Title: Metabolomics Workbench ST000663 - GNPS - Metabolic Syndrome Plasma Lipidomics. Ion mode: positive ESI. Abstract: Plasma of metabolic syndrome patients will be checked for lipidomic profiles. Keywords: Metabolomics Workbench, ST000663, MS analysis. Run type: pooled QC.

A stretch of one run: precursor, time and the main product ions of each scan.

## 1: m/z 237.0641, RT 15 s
{"mz": [54.988,56.967,71.953,98.976,116.968,116.985,134.977,158.996,159.033,177.009,177.042,195.035,219.017,219.054,219.092,237.067],
 "height": [38,23,31,999,102,72,22,460,222,116,73,113,43,96,26,31]}

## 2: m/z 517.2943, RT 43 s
{"mz": [86.062,102.129,103.088,103.131,119.088,120.085,135.082,282.894,308.879,332.859,336.961,350.884,412.947,415.212,456.939,457.070,517.297],
 "height": [40,615,534,167,158,16,112,97,51,26,133,81,59,413,155,93,999]}

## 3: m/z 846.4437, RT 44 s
{"mz": [119.086,135.080,281.137,415.211,432.238,846.436],
 "height": [95,30,58,999,477,121]}

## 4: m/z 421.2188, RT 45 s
{"mz": [153.076,154.932,172.952,198.961,212.969,212.991,214.926,214.953,240.986,254.993,256.944,256.962,257.002,258.991,274.972,275.011,287.148,296.963,300.954,300.988,301.013,314.934,316.949,319.003,338.963,358.964,361.055,421.217],
 "height": [60,43,40,98,27,33,33,89,54,46,29,49,391,29,38,246,157,44,32,63,50,65,32,73,59,40,35,999]}

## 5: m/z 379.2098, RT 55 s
{"mz": [149.024,154.937,172.941,196.939,198.956,214.956,232.079,232.957,232.969,256.966,257.005,258.946,258.960,274.980,276.958,276.979,316.890,379.205],
 "height": [226,127,104,32,49,999,70,97,106,394,111,112,200,38,115,115,41,45]}

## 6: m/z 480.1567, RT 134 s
{"mz": [73.047,149.044,167.055,207.031,209.016,223.063,225.042,265.021,266.996,281.051,285.012,297.081,299.062,355.068,371.103,429.092,445.115,445.145,463.131],
 "height": [29,92,58,315,50,821,180,67,98,999,61,444,219,321,366,53,112,22,358]}

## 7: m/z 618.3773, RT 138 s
{"mz": [88.113,263.123,367.859,407.968,409.909,437.903,452.247,472.225,492.178,497.869,497.948,557.970,574.201,601.229],
 "height": [999,55,32,102,103,71,108,147,37,75,151,120,121,124]}

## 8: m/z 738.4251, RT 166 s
{"mz": [102.129,658.530,738.423],
 "height": [415,52,999]}

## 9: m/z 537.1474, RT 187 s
{"mz": [73.046,214.959,266.997,281.049,285.009,299.072,310.867,326.926,345.004,355.070,371.108,372.924,372.942,390.973,416.760,432.946,476.982,503.116,504.111],
 "height": [55,94,140,215,145,148,76,39,40,999,279,155,259,85,175,45,234,48,144]}

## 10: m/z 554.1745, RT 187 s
{"mz": [73.048,207.033,223.063,225.042,266.999,268.980,281.052,285.011,297.082,299.063,341.019,355.070,371.100,429.084,445.116,519.136,537.153,554.176],
 "height": [30,77,270,54,190,37,229,51,50,43,23,716,999,28,34,40,73,145]}

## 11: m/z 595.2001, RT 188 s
{"mz": [59.063,230.866,274.974,281.042,324.832,366.839,372.942,384.852,408.904,414.958,428.874,429.020,432.965,446.908,472.861,472.927,474.920,474.961,532.971,534.887,550.913,595.201],
 "height": [348,106,231,117,31,134,101,171,106,745,108,36,236,258,76,114,95,114,121,81,123,999]}

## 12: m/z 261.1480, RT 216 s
{"mz": [56.968,98.976,99.980,116.986,140.002,141.004,141.040,158.014,158.997,159.032,159.051,159.971,159.999,160.038,177.005,178.008,200.022,200.057,201.028,201.061,201.091,219.057,220.055,226.180],
 "height": [25,999,243,54,173,206,63,25,256,103,23,27,206,118,58,31,24,24,111,64,24,22,30,23]}

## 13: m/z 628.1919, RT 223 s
{"mz": [207.032,223.065,266.999,281.052,285.008,297.090,341.019,355.071,371.102,429.092,445.124,593.149,628.194],
 "height": [47,324,108,166,37,66,172,931,999,108,423,40,468]}

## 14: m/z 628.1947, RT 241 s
{"mz": [73.048,207.033,223.063,225.041,241.074,266.999,268.976,281.051,285.009,297.082,299.063,341.018,355.069,359.029,371.101,389.111,429.087,445.119,593.157,611.163,628.191],
 "height": [25,44,290,34,26,163,25,197,50,92,36,170,950,36,999,23,173,266,74,44,517]}

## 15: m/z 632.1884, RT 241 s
{"mz": [209.026,223.061,224.065,225.062,266.996,267.999,268.994,283.049,287.007,299.078,343.014,344.015,345.013,355.064,356.070,357.067,358.066,359.063,372.102,373.100,374.097,375.098,432.098,433.085,447.117,449.114,597.150,632.187],
 "height": [85,105,128,277,100,110,134,195,104,170,210,98,106,129,174,708,425,490,230,999,606,638,96,128,238,320,146,953]}

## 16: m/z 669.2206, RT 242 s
{"mz": [59.063,279.096,484.859,502.876,502.929,546.903,566.862,669.217],
 "height": [279,13,18,36,89,19,19,999]}

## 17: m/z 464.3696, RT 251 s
{"mz": [74.098,88.112,117.073,149.018,149.041,207.027,214.954,221.090,223.063,225.044,267.009,272.034,281.050,281.061,297.094,341.022,342.001,343.009,355.068,355.087,357.090,359.037,429.089,429.252,429.376,431.095,447.117,464.371],
 "height": [999,71,200,79,146,109,127,65,340,65,177,72,227,127,112,300,60,121,695,164,61,123,337,90,67,158,229,841]}

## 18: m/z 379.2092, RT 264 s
{"mz": [145.912,149.023,154.933,172.943,188.898,196.943,198.957,212.938,214.912,214.953,230.980,232.966,256.964,257.004,258.949,258.967,274.898,274.973,275.010,275.040,276.957,290.916,318.956,318.979,319.005,319.031,319.146,337.012],
 "height": [33,176,62,185,31,92,58,40,35,999,37,168,278,96,177,102,57,114,125,60,114,35,46,40,49,31,37,233]}

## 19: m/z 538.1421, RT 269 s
{"mz": [149.047,207.032,209.010,223.064,225.042,265.020,266.997,281.051,283.031,297.080,297.098,299.063,326.970,441.927,475.921,493.873,503.109,521.120],
 "height": [26,377,83,999,239,48,20,799,39,75,32,348,48,26,20,28,236,385]}

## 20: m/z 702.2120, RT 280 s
{"mz": [149.043,223.064,225.042,266.999,281.051,297.078,299.061,339.043,341.017,355.069,359.024,371.103,429.089,445.121,519.141,667.185,702.211],
 "height": [52,146,23,135,184,126,30,21,252,699,62,511,347,467,44,89,999]}

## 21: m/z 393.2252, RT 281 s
{"mz": [58.078,71.087,113.134,121.028,149.023,150.026,151.029,167.036,168.040,169.037,200.992,270.966,271.936,272.936,279.165,280.168,281.164,288.873,288.991,333.135],
 "height": [22,67,29,35,999,909,501,153,107,72,55,35,28,59,22,22,131,22,59,24]}

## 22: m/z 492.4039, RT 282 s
{"mz": [60.081,102.128,251.047,307.105,363.167,363.186,411.109,419.236,432.241,475.295,492.408],
 "height": [26,999,121,141,327,42,31,228,32,443,433]}

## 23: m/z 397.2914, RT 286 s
{"mz": [71.085,101.059,119.088,149.025,150.028,155.030,173.040,174.937,216.955,230.930,232.976,234.959,248.947,256.964,262.148,267.974,274.968,276.927,285.166,288.927,292.981,308.984,337.191,337.297,354.899,356.966,380.208,397.293],
 "height": [50,24,26,266,279,225,347,62,214,161,36,211,37,277,134,97,254,222,312,40,40,62,43,43,22,89,176,999]}

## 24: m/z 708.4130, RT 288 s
{"mz": [88.113,225.065,283.054,345.008,357.070,358.071,359.064,372.104,373.094,375.096,433.077,435.069,448.118,449.106,449.121,673.175,705.877,708.413],
 "height": [215,6,6,6,14,9,17,7,8,14,15,7,10,6,8,7,5,999]}

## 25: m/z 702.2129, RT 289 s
{"mz": [73.048,149.044,207.033,223.063,225.042,266.999,268.974,281.050,285.007,297.081,299.060,315.092,341.017,355.069,359.028,371.100,415.035,429.087,445.117,463.125,503.107,519.139,651.147,667.175,685.187,702.210],
 "height": [21,25,38,191,26,128,22,225,42,121,55,36,331,839,68,756,20,592,563,24,23,38,25,159,26,999]}

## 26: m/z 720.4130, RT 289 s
{"mz": [100.113,266.998,355.064,391.287,492.958],
 "height": [999,96,996,349,261]}

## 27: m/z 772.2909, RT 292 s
{"mz": [88.113,606.021,772.280],
 "height": [599,23,999]}

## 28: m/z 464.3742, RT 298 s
{"mz": [73.046,74.098,117.078,149.026,149.039,149.046,181.019,223.054,239.079,239.954,282.057,297.971,299.932,300.057,341.021,343.014,343.970,344.054,359.964,362.005,377.939,385.925,391.289,429.082,429.243,431.076,447.109,464.372],
 "height": [91,689,250,224,94,294,78,230,89,90,130,250,100,100,267,429,143,143,256,73,75,114,114,360,160,240,999,873]}

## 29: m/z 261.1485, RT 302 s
{"mz": [98.977,99.980,140.003,141.005,141.040,158.994,159.997,160.038,177.015,183.085,201.026,201.070,226.178],
 "height": [999,255,216,234,47,293,125,342,131,27,84,28,59]}

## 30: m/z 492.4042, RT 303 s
{"mz": [102.128,175.113,251.049,307.104,363.166,419.233,475.295],
 "height": [999,29,302,96,240,285,377]}
